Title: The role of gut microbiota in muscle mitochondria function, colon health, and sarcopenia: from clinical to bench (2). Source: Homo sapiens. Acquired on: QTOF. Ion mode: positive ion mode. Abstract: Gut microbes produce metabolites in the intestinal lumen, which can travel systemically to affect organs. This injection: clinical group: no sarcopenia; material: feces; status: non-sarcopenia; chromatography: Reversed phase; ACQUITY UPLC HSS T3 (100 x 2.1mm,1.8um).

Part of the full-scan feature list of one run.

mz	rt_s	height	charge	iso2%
718.912	263	1.3e4	2	-
721.389	263	2.6e3	2	-
726.899	263	1.8e3	2	-
262.238	264	4.3e3	1	-
738.448	265	1.5e4	2	-
740.925	265	1.1e4	2	-
743.403	265	2.2e3	2	-
748.912	265	1.8e3	2	-
281.005	265	5.1e3	1	8
470.264	265	3.8e3	1	-
339.191	266	2.8e3	1	-
361.173	267	5.8e3	1	-
182.081	267	4.4e3	1	-
699.356	267	4.1e3	1	-
164.070	267	2.5e3	-	-
765.415	267	1.8e3	2	-
760.461	267	1.2e4	2	-
762.938	267	9.0e3	2	-
455.265	267	2.1e3	1	-
418.212	268	1.8e3	1	-
237.154	269	5.0e4	1	1
178.117	269	1.3e4	1	-
782.473	269	1.1e4	2	-
784.951	269	7.7e3	2	-
259.135	269	6.5e3	1	-
177.110	269	6.3e3	-	-
473.299	269	5.1e3	1	-
787.428	269	1.7e3	2	-
611.343	270	5.3e3	1	-
225.148	270	2.6e3	-	-
265.141	270	1.9e3	-	-
804.486	271	8.1e3	2	-
806.964	271	5.8e3	2	-
182.081	272	2.7e3	-	-
361.173	272	2.7e3	-	-
828.977	273	4.5e3	2	-
826.499	273	5.7e3	2	-
848.512	275	3.4e3	2	-
305.186	275	1.2e4	1	4
850.990	275	2.8e3	2	-
323.196	276	3.8e3	1	9
181.024	276	3.0e3	-	-
345.178	276	2.9e3	1	-
870.525	276	2.3e3	2	-
319.165	277	7.1e3	1	5
341.147	277	2.8e3	1	-
873.002	277	1.9e3	2	-
229.141	277	6.6e3	1	-
207.159	277	5.4e3	1	-
420.228	278	1.5e4	1	-
892.538	278	1.6e3	2	-
388.175	279	3.2e3	1	-
591.317	280	2.0e3	1	-
593.333	281	4.8e4	1	-
633.298	283	2.8e3	1	9
306.242	283	2.0e3	1	-
595.350	283	9.6e5	1	5
617.330	284	1.3e4	1	-
625.359	287	1.3e4	1	6
336.123	288	2.5e3	1	-
321.181	288	1.4e4	1	3
343.163	288	4.0e3	1	-
641.352	288	2.4e3	-	-
407.137	292	1.0e4	1	23
210.113	294	9.3e3	-	-
389.204	294	4.1e3	1	-
366.170	294	3.7e3	1	-
336.253	295	1.9e3	1	-
333.181	296	3.1e3	1	-
625.359	297	4.1e4	1	4
335.197	298	1.2e4	1	-
357.178	298	2.1e3	1	-
591.317	299	6.0e3	1	-
185.115	301	3.9e3	1	-
381.310	306	2.2e3	1	-
547.327	308	6.0e3	1	5
307.096	309	5.1e4	1	2
243.134	309	8.4e3	1	-
329.077	309	3.0e3	-	-
609.363	311	4.6e3	1	-
750.378	313	2.9e3	1	-
238.063	317	1.4e4	1	23
294.089	317	8.1e3	1	28
409.152	317	7.2e3	1	26
335.197	319	1.3e4	1	-
210.113	319	8.9e3	1	-
389.204	319	5.3e3	1	-
246.243	320	1.3e4	1	-
195.039	320	2.5e3	-	-
547.328	321	3.9e4	1	-
571.324	321	5.2e3	1	-
549.345	322	3.1e5	1	3
290.269	325	4.1e3	1	-
306.243	327	4.9e4	1	1
334.275	330	5.8e4	1	1
307.201	331	1.0e4	1	-
329.184	331	3.3e3	1	-
490.352	331	2.0e3	1	-
180.102	331	2.2e3	-	-
320.295	332	1.5e4	1	-
395.290	332	3.1e3	1	-
395.196	333	2.2e3	1	-
379.295	334	2.7e3	1	-
278.175	335	3.5e3	1	-
305.185	336	3.2e3	1	-
337.212	337	4.3e3	1	-
359.194	337	2.2e3	1	-
128.027	338	2.9e3	-	-
427.266	339	3.2e3	1	-
398.342	341	5.3e3	1	-
379.296	342	4.4e4	1	2
383.327	343	4.5e3	1	-
511.338	344	2.7e3	1	-
453.335	344	2.1e3	1	-
335.160	345	2.6e3	1	-
361.285	346	2.5e3	1	-
226.181	347	4.0e3	1	-
266.173	348	3.0e3	-	-
244.190	348	2.0e3	-	-
320.258	353	1.6e3	1	-
501.247	357	2.9e3	1	-
541.240	357	2.1e3	1	-
441.226	357	2.0e3	1	-
298.274	362	2.2e3	1	-
381.311	364	2.9e3	1	-
461.253	365	7.1e3	1	6
301.154	372	5.0e3	1	-
243.099	373	1.9e3	-	-
303.111	373	1.9e3	1	-
227.126	373	1.2e5	1	1
333.181	373	1.7e4	1	2
87.044	374	5.7e4	1	-
205.143	374	1.6e4	1	-
362.305	377	1.6e4	1	2
334.274	377	1.0e4	1	-
274.275	378	2.1e5	1	1
318.301	382	7.5e4	1	22
362.326	385	7.8e3	1	-
348.326	387	6.3e3	1	-
418.213	388	8.9e3	1	-
350.115	393	3.9e3	1	30
420.228	395	2.3e4	1	6
228.196	398	1.0e4	1	-
250.178	398	5.1e3	1	-
272.259	399	1.6e3	-	-
443.242	407	1.7e3	1	-
185.115	411	3.0e3	1	-
292.235	412	4.0e4	1	2
436.234	425	1.6e3	1	-
298.274	425	4.8e3	1	-
280.263	425	1.9e3	-	-
593.332	426	3.0e3	1	-
595.349	428	6.0e4	1	22
619.345	428	3.8e3	1	-
298.274	432	4.3e3	-	-
280.263	432	1.7e3	1	-
302.306	433	3.9e4	1	1
413.266	433	2.9e3	1	-
391.284	433	2.6e3	1	-
346.332	436	9.4e3	1	-
300.290	437	7.1e3	1	-
415.212	441	8.7e3	1	-
437.193	441	2.5e3	1	-
443.287	444	1.6e3	-	-
286.144	445	1.3e4	1	-
357.279	447	5.7e3	1	-
312.290	448	2.4e3	1	-
625.358	452	2.8e3	1	-
300.290	453	2.6e4	1	-
282.279	453	9.7e3	1	-
357.279	453	1.6e3	1	-
398.242	454	5.5e4	1	2
773.493	454	1.7e4	1	6
675.541	454	7.5e3	1	6
393.287	455	1.7e5	1	1
376.260	455	6.2e4	1	2
414.215	455	2.8e3	1	-
751.510	455	2.2e3	1	-
803.544	459	1.2e5	1	7
391.285	459	7.4e4	1	-
413.267	459	2.1e4	1	2
798.587	459	1.6e4	1	8
888.519	459	1.2e4	1	7
373.274	459	9.4e3	1	-
355.263	459	3.9e3	1	-
819.514	459	2.5e3	1	-
429.239	459	2.4e3	1	-
437.194	463	5.3e4	1	2
281.138	463	3.7e3	1	-
714.492	463	2.2e3	1	21
415.213	464	1.4e5	1	2
432.239	464	9.1e4	1	2
453.167	464	1.3e4	1	6
119.085	464	8.3e3	1	-
851.395	464	4.0e3	1	12
135.081	464	2.4e3	-	-
547.327	466	1.8e3	1	-
302.305	468	2.6e3	1	-
337.235	470	3.1e3	1	-
212.237	472	2.5e3	-	-
91.055	472	1.9e3	-	-
304.301	472	3.6e5	1	1
185.115	476	2.2e3	-	-
415.212	477	8.9e3	1	-
437.194	477	4.8e3	1	-
440.277	480	2.4e3	1	-
415.212	485	6.0e3	1	-
437.193	486	3.3e3	1	-
339.250	488	2.0e3	1	-
440.277	489	5.1e3	1	-
353.269	489	2.7e3	1	-
393.261	489	3.9e3	1	-
330.337	491	7.6e3	1	-
374.363	493	3.1e3	1	-
892.551	496	3.3e3	1	-
865.531	496	3.2e3	1	39
500.259	496	2.3e3	1	-
431.256	497	1.1e4	1	7
415.282	497	9.7e3	1	-
807.576	498	2.8e5	1	8
785.594	498	2.6e5	1	8
357.279	498	3.7e4	1	2
823.546	498	9.6e3	1	12
767.580	498	3.2e3	1	10
805.557	500	3.5e3	1	-
413.266	500	6.4e3	1	-
408.311	500	4.7e3	1	-
852.624	500	3.2e3	1	19
429.240	500	2.1e3	1	-
339.251	501	4.5e3	1	-
438.351	501	4.2e3	1	9
875.694	501	3.7e3	1	33
460.333	501	2.3e3	1	-
420.341	502	8.8e3	1	7
419.334	502	3.2e3	-	-
297.242	504	1.6e3	1	-
468.367	504	2.5e3	-	-
437.341	504	1.7e3	-	-
495.344	505	2.4e3	1	-
491.373	507	3.5e3	1	-
98.975	508	6.2e3	-	-
468.368	509	3.2e3	1	-
227.126	516	4.2e3	-	-
223.170	518	2.2e4	1	-
454.293	521	2.2e4	1	2
476.274	521	5.7e3	1	-
332.332	528	7.4e4	1	2
279.232	533	1.6e3	-	-
393.261	537	7.4e3	1	-
353.269	537	5.2e3	1	-
480.308	538	2.6e3	1	-
495.344	541	7.5e3	1	5
437.341	541	2.8e3	1	-
581.275	542	2.5e3	1	-
304.300	549	1.1e4	1	-
443.352	554	2.5e3	1	-
397.293	556	2.3e4	1	2
501.355	556	6.2e3	1	5
357.300	556	2.2e3	1	33
351.250	556	4.3e3	1	-
87.044	559	1.9e3	-	-
510.355	561	2.0e3	1	-
353.269	567	1.7e4	1	-
335.258	567	6.5e3	1	-
375.251	567	1.3e4	1	-
395.276	570	4.0e3	1	-
355.284	570	1.9e3	-	-
338.316	574	1.6e3	1	-
185.115	576	3.0e3	-	-
319.224	577	1.6e3	-	-
395.277	578	2.9e3	1	-
353.266	581	2.7e3	1	-
398.232	582	2.2e3	1	-
963.667	584	1.8e3	1	-
471.347	584	1.3e4	1	-
869.626	584	1.1e4	1	10
493.328	584	4.6e3	1	-
509.302	584	1.8e3	1	-
399.287	585	3.2e4	1	2
359.295	585	9.8e3	1	-
415.260	585	2.4e3	1	-
775.583	585	2.1e3	1	-
562.381	586	1.8e3	1	-
227.125	588	1.7e3	-	-
353.266	588	5.5e3	1	-
283.264	591	9.4e3	1	-
323.256	591	4.7e3	1	-
436.340	595	2.1e3	1	-
324.290	596	5.3e3	1	-
592.324	598	1.8e3	1	-
227.126	599	4.0e3	1	-
185.115	599	2.4e3	-	-
427.245	599	1.7e3	1	-
321.240	605	3.3e3	1	-
485.323	608	2.1e3	1	-
512.415	608	2.0e3	1	-
445.331	609	2.8e3	1	-
468.389	609	2.6e3	1	-
424.363	611	1.9e3	1	-
501.354	613	3.2e3	1	-
419.279	614	2.5e3	1	-
431.352	621	1.9e3	1	-
441.297	621	2.0e3	1	-
441.261	624	5.4e3	1	-
404.291	624	2.3e3	1	-
403.284	624	2.3e3	-	-
300.290	624	1.8e3	1	-
377.266	624	1.6e3	1	-
185.115	628	1.8e3	-	-
227.126	628	3.2e3	1	-
537.249	629	9.7e3	1	-
550.256	629	1.7e3	1	-
480.368	633	3.5e3	1	-
485.323	633	2.1e3	1	-
357.278	633	1.6e3	1	-
658.508	634	1.7e3	-	-
383.363	635	2.0e3	1	-
309.242	637	2.8e3	1	-
445.367	638	4.9e3	1	7
427.357	638	2.1e3	1	-
614.483	639	2.7e3	-	-
326.305	639	2.8e3	1	-
570.457	641	4.2e3	-	-
526.431	642	5.5e3	1	6
487.360	644	2.2e3	-	-
482.405	645	5.6e3	1	-
538.386	645	2.0e3	1	-
438.379	645	4.6e3	1	-
443.335	646	3.1e3	1	-
367.284	647	1.2e4	1	3
389.266	647	5.2e3	1	-
349.274	647	4.4e3	1	-
399.308	647	1.8e3	-	-
394.353	647	2.5e3	-	-
600.416	653	5.4e3	1	10
610.183	656	2.0e3	1	38
311.258	658	2.6e3	1	-
600.416	662	1.8e3	1	-
379.282	663	2.4e3	1	-
610.183	667	2.2e3	1	39
369.297	667	2.0e3	1	-
563.265	670	3.8e3	1	-
297.279	672	4.6e3	1	-
536.277	674	2.1e3	1	-
540.446	675	1.9e3	1	-
496.420	676	2.3e3	1	-
452.394	677	2.0e3	1	-
447.347	680	9.7e3	1	4
469.329	680	4.6e3	1	-
313.274	681	2.1e3	1	-
335.256	681	2.0e3	1	-
610.183	688	3.6e3	1	38
427.358	692	3.3e4	1	3
445.368	692	7.1e3	1	4
485.360	693	2.2e4	1	4
338.342	695	3.2e3	1	-
455.314	696	2.1e3	1	-
415.320	696	1.7e3	1	-
485.360	702	2.2e3	1	-
469.328	705	2.0e3	1	-
610.183	707	2.0e3	-	-
621.433	711	1.9e3	1	-
588.293	716	4.2e3	1	9
621.433	724	2.7e3	1	-
185.115	724	2.1e3	-	-
227.126	724	3.1e3	-	-
268.999	726	2.5e4	1	-
104.993	726	1.6e4	-	-
186.995	726	8.3e3	-	-
433.005	726	5.8e3	-	-
351.002	726	5.5e3	-	-
104.108	726	2.9e3	-	-
284.972	726	5.8e3	-	-
344.984	727	3.2e3	-	-
262.982	728	4.7e3	-	-
322.990	728	2.9e3	-	-
420.970	728	2.5e3	-	-
180.978	728	5.6e3	-	-
124.024	728	3.5e3	-	-
338.968	729	1.0e4	1	-
240.987	729	4.4e3	1	13
398.976	729	2.1e3	1	-
98.976	730	4.2e4	1	-
414.954	730	1.8e4	1	4
157.018	730	3.2e3	-	-
297.991	730	2.5e3	-	-
256.965	730	6.3e4	1	1
140.002	730	1.1e4	1	-
572.942	730	6.0e3	1	7
496.956	730	3.8e3	1	-
157.974	730	3.6e3	-	-
274.937	731	3.1e3	-	-
185.115	741	3.1e3	-	-
256.964	749	1.7e3	-	-
180.978	749	1.8e3	-	-
177.948	770	1.7e3	-	-
103.956	782	4.8e3	-	-
105.954	784	2.0e3	-	-
